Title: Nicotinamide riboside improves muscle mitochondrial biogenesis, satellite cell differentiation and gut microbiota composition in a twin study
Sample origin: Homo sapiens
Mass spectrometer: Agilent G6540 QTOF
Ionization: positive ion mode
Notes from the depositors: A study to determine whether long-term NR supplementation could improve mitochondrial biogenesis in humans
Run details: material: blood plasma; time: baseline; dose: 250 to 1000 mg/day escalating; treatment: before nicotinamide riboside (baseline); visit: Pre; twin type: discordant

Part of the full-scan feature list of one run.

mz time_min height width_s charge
218.975 7.94 1.7e3 7 -
208.134 7.94 1.0e3 4 -
350.327 7.94 1.0e3 26 -
664.456 7.99 9.9e2 7 1
339.345 8.02 1.6e3 32 -
199.129 8.04 8.6e2 5 -
160.181 8.10 1.4e4 41 1
239.150 8.13 8.7e2 5 -
313.366 8.26 1.0e3 20 -
64.016 8.27 2.4e3 60 -
199.130 8.28 9.6e2 11 -
344.876 8.29 2.5e3 49 -
239.967 8.29 1.2e3 40 -
168.016 8.30 1.2e3 31 -
408.368 8.34 8.0e2 35 -
604.792 8.36 9.0e2 33 -
158.154 8.36 8.0e2 18 -
125.986 8.37 1.2e4 73 -
448.834 8.41 2.4e3 59 -
578.791 8.41 1.4e3 48 -
464.808 8.41 9.0e2 7 -
385.902 8.42 2.1e3 53 -
474.833 8.43 1.8e3 51 -
255.944 8.44 6.2e3 77 1
214.918 8.47 5.0e3 73 -
312.363 8.55 2.9e3 244 -
167.013 8.56 1.4e4 73 -
452.393 8.57 8.1e2 13 -
288.289 8.58 1.4e3 15 -
84.959 8.59 2.3e3 74 -
359.902 8.60 1.8e3 64 -
147.984 8.64 1.3e3 59 -
318.876 8.66 2.3e3 65 -
158.153 8.68 9.3e2 5 -
464.807 8.69 1.0e3 14 -
271.915 8.75 1.5e3 9 -
132.102 8.78 8.8e2 13 -
401.874 8.79 8.0e2 22 -
435.321 8.93 1.0e3 49 -
222.113 8.99 1.1e3 9 -
139.123 9.06 9.6e2 5 -
168.016 9.08 1.1e3 5 -
251.185 9.10 8.8e2 15 -
199.131 9.11 8.1e2 10 -
212.146 9.15 9.3e2 7 -
237.170 9.23 8.8e2 6 -
288.289 9.25 1.2e3 12 -
165.112 9.25 8.4e2 10 -
199.130 9.34 9.6e2 7 -
350.327 9.39 9.0e2 9 -
435.323 9.41 8.6e2 6 -
222.112 9.47 1.2e3 14 -
119.089 9.51 8.8e2 10 -
309.226 9.53 8.7e2 3 -
139.122 9.59 1.2e3 5 -
309.229 9.68 8.4e2 5 -
394.164 9.74 8.0e2 7 -
235.000 9.77 1.0e3 6 -
279.160 9.82 8.5e2 7 -
136.112 9.84 9.7e2 5 -
271.917 9.89 1.6e3 41 -
222.111 9.90 8.5e2 6 -
437.345 9.91 9.3e2 54 -
313.365 9.93 8.4e2 24 -
158.153 9.94 1.3e3 8 -
199.128 9.95 9.9e2 7 -
124.086 10.03 1.2e3 12 -
435.321 10.04 8.2e2 22 -
225.130 10.05 9.9e2 7 -
199.131 10.08 8.6e2 16 -
132.102 10.09 1.0e3 7 -
84.959 10.12 1.5e3 6 -
151.036 10.13 1.1e3 6 -
193.143 10.18 1.9e3 62 -
125.107 10.25 1.6e3 6 -
312.239 10.27 9.8e2 21 -
239.149 10.27 9.8e2 17 -
152.118 10.27 9.5e2 44 -
251.186 10.28 4.0e3 37 -
256.178 10.30 8.6e2 4 -
158.154 10.34 1.4e3 19 -
392.288 10.35 1.8e3 82 -
92.933 10.37 9.9e2 5 -
326.254 10.37 8.1e2 38 -
288.290 10.38 9.7e2 28 -
109.076 10.38 8.5e2 4 -
203.054 10.40 1.7e3 34 -
129.102 10.40 1.1e3 6 -
296.212 10.40 1.0e3 8 -
208.133 10.40 9.0e2 9 -
256.174 10.40 8.6e2 15 -
119.089 10.42 1.1e3 36 -
312.238 10.43 1.4e3 17 -
169.098 10.47 8.9e2 7 -
223.154 10.48 1.8e3 43 -
209.137 10.48 9.3e2 30 -
298.222 10.48 8.2e2 15 -
179.128 10.53 9.3e2 5 -
309.228 10.55 3.1e3 45 -
281.197 10.55 1.4e3 28 -
179.127 10.56 9.6e2 7 -
435.322 10.56 9.1e2 32 -
271.916 10.57 1.3e3 38 -
222.113 10.58 1.2e3 35 -
296.214 10.59 8.2e2 9 -
237.170 10.60 3.3e3 45 -
436.342 10.60 3.2e3 35 1
382.379 10.61 1.0e3 97 -
384.401 10.61 9.9e2 5 -
391.284 10.62 6.3e3 87 -
149.023 10.62 1.0e3 4 -
383.399 10.63 2.2e3 32 -
256.177 10.63 9.7e2 9 -
212.148 10.63 8.6e2 20 -
295.212 10.64 2.6e3 53 -
312.238 10.64 1.1e3 11 -
199.131 10.65 9.7e2 6 -
662.502 10.65 9.0e2 7 -
159.124 10.66 9.3e2 2 -
786.601 10.68 2.1e3 6 1
563.466 10.68 9.7e2 5 -
707.491 10.68 9.2e2 4 -
708.511 10.69 3.0e3 5 1
599.461 10.69 1.1e3 4 -
663.454 10.70 1.0e4 4 1
537.536 10.70 4.5e3 4 1
572.450 10.70 2.9e3 5 1
754.621 10.70 2.5e3 8 1
614.494 10.70 2.1e3 6 1
558.434 10.70 1.9e3 4 1
168.123 10.70 1.5e3 56 -
768.636 10.70 1.1e3 9 1
780.636 10.71 7.2e3 7 1
586.465 10.71 3.6e3 5 1
600.479 10.71 3.5e3 6 1
613.476 10.71 1.1e3 6 -
615.493 10.71 9.5e2 7 1
565.566 10.72 6.2e3 4 1
794.651 10.72 2.0e3 8 1
628.510 10.72 1.4e3 6 1
593.596 10.73 1.2e3 7 -
656.582 10.74 9.6e2 5 1
717.712 10.77 8.5e2 7 1
815.781 10.77 8.4e2 7 -
792.778 10.78 8.8e2 6 1
792.706 10.79 8.2e2 6 -
235.000 10.80 1.3e3 10 -
759.755 10.80 1.2e3 7 1
748.790 10.80 9.1e2 3 1
817.799 10.80 8.3e2 7 -
729.744 10.80 8.1e2 7 -
1119.750 10.81 1.2e3 6 1
689.714 10.81 8.7e2 6 -
864.692 10.82 1.2e3 8 1
801.800 10.82 9.5e2 5 -
1118.748 10.83 1.0e3 6 -
880.720 10.83 9.9e2 7 1
700.627 10.83 8.1e2 9 -
731.760 10.84 9.2e2 7 -
863.690 10.85 1.5e3 8 -
121.051 10.91 3.3e3 181 -
409.369 10.98 8.4e2 6 -
621.382 10.99 8.4e2 21 -
229.198 11.00 1.0e3 19 -
605.388 11.04 1.6e4 23 1
382.243 11.06 1.3e3 9 -
412.255 11.06 9.2e2 18 -
386.253 11.06 9.1e2 21 -
604.385 11.08 4.1e4 21 -
326.342 11.09 1.9e3 12 -
201.105 11.09 1.1e3 5 -
620.377 11.10 1.5e3 19 -
442.264 11.10 8.5e2 21 -
298.310 11.11 8.2e2 20 -
203.063 11.13 8.2e2 22 -
239.149 11.14 2.2e3 34 -
497.424 11.15 1.1e3 15 -
469.393 11.15 9.4e2 24 -
607.393 11.15 8.7e2 20 -
423.276 11.17 8.4e2 8 -
122.081 11.18 1.2e3 9 -
366.373 11.18 1.0e3 13 -
333.300 11.18 9.1e2 14 -
354.336 11.18 9.0e2 5 -
214.181 11.20 1.1e3 7 -
391.339 11.20 1.0e3 17 -
284.329 11.22 1.1e3 16 -
300.203 11.23 1.4e3 31 -
432.280 11.24 1.2e3 20 -
344.228 11.25 1.4e3 34 -
402.358 11.25 8.4e2 18 -
199.130 11.26 1.0e3 12 -
283.175 11.26 1.0e3 15 -
388.254 11.27 1.2e3 17 -
476.306 11.27 9.6e2 21 -
203.062 11.28 1.2e3 16 -
256.176 11.29 9.3e2 32 -
239.082 11.29 9.2e2 50 -
206.140 11.30 8.9e2 6 -
139.050 11.31 1.7e3 31 -
227.174 11.32 1.8e3 26 -
257.222 11.32 9.7e2 23 -
300.289 11.32 9.0e2 18 -
206.138 11.34 8.6e2 3 -
212.145 11.35 1.8e3 29 -
223.988 11.35 8.3e2 35 -
117.102 11.37 1.1e3 4 -
195.149 11.37 9.6e2 11 -
272.258 11.37 8.2e2 26 -
325.202 11.38 9.3e2 12 -
59.060 11.41 1.2e3 9 -
199.128 11.42 1.2e3 10 -
385.350 11.45 1.0e3 13 -
178.158 11.45 8.6e2 11 -
391.343 11.48 8.4e2 16 -
226.180 11.49 1.8e3 51 -
343.295 11.49 9.5e2 18 -
131.161 11.50 8.2e2 3 -
333.300 11.52 1.0e3 27 -
212.147 11.53 1.7e3 10 -
615.484 11.54 8.1e2 5 -
251.184 11.55 9.3e2 10 -
358.093 11.57 9.6e2 24 -
195.148 11.58 1.0e3 16 -
152.118 11.60 9.2e2 4 -
195.185 11.64 9.4e2 13 -
628.499 11.68 8.9e2 47 1
347.316 11.68 8.3e2 5 -
256.176 11.69 1.1e3 13 -
229.197 11.72 1.2e3 21 -
184.933 11.75 1.1e3 34 -
193.146 11.77 8.4e2 7 -
213.144 11.78 9.9e2 9 -
337.327 11.81 8.4e2 6 -
213.197 11.82 8.3e2 4 -
199.129 11.84 1.2e3 18 -
87.924 11.85 9.1e2 7 -
227.171 11.86 1.8e3 7 -
226.177 11.89 1.6e3 10 -
201.103 11.89 1.1e3 24 -
334.307 11.89 8.3e2 7 -
352.312 11.90 8.2e2 2 -
378.326 11.91 1.1e3 48 -
239.149 11.93 1.2e3 20 -
227.174 11.94 1.8e3 4 -
199.129 11.96 1.0e3 4 -
251.185 11.98 9.2e2 32 -
227.170 11.99 1.6e3 4 -
386.876 12.00 1.1e3 9 -
195.185 12.03 8.3e2 8 -
322.287 12.05 8.7e2 14 -
318.886 12.14 8.2e2 20 -
309.297 12.17 1.1e3 24 -
199.131 12.23 1.4e3 24 -
227.174 12.28 1.7e3 18 -
242.222 12.29 1.1e3 10 -
381.339 12.29 9.3e2 15 -
604.384 12.44 4.1e4 2 1
620.380 12.45 1.3e3 2 -
